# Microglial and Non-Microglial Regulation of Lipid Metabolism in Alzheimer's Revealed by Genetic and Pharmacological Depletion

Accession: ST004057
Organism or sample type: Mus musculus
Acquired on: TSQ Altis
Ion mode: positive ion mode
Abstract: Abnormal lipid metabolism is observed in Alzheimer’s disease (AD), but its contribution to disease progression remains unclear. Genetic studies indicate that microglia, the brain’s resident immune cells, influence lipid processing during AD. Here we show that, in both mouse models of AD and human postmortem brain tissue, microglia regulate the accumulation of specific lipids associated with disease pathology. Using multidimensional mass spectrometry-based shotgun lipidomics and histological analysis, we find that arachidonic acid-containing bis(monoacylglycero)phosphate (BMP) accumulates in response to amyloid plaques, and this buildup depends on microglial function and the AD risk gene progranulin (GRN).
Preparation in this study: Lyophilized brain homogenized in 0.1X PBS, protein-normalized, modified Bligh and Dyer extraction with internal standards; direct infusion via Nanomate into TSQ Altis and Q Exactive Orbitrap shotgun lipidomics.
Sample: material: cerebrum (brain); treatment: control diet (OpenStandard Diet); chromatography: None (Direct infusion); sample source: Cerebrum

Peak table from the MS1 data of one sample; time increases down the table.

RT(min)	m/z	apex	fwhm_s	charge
0.06	753.2	6.6e5	5	-
0.07	591.5	8.8e5	4	-
0.09	669.7	5.0e5	8	-
0.09	719.9	2.6e5	9	-
0.10	585.7	4.6e5	6	-
0.10	714.8	3.5e5	6	-
0.10	498.6	1.1e5	7	-
0.11	656.6	4.4e5	3	-
0.12	662.0	9.0e5	9	-
0.14	617.6	5.8e5	5	-
0.14	746.9	5.7e5	6	-
0.14	776.7	4.7e5	11	-
0.14	847.1	3.0e5	5	-
0.14	745.9	2.4e5	7	-
0.14	543.6	2.0e5	7	-
0.15	819.7	4.2e5	10	-
0.15	771.6	4.0e5	16	-
0.15	834.6	3.7e5	14	-
0.15	830.9	3.5e5	10	-
0.15	711.7	3.4e5	7	-
0.15	639.7	3.3e5	4	-
0.15	565.7	2.2e5	5	-
0.16	749.0	5.2e5	4	-
0.16	784.5	4.8e5	6	-
0.16	799.6	4.4e5	9	-
0.16	664.4	4.4e5	11	-
0.16	805.1	4.0e5	13	-
0.16	588.7	2.7e5	6	-
0.17	756.3	5.1e5	10	-
0.17	763.0	4.0e5	7	-
0.17	759.2	2.8e5	11	-
0.19	633.1	1.8e6	4	-
0.19	687.2	4.0e5	6	-
0.19	717.9	2.7e5	8	-
0.20	605.5	7.7e5	3	-
0.20	568.5	3.7e5	6	-
0.20	666.7	3.6e5	4	-
0.20	637.7	2.5e5	7	-
0.21	727.6	3.1e5	7	-
0.21	698.7	3.0e5	7	-
0.22	798.9	3.2e5	7	-
0.25	727.0	3.7e5	4	-
0.25	802.1	3.3e5	4	-
0.26	827.7	5.0e5	4	-
0.26	731.4	4.4e5	9	-
0.26	756.6	4.0e5	5	-
0.28	775.4	3.9e5	7	-
0.28	700.5	3.3e5	5	-
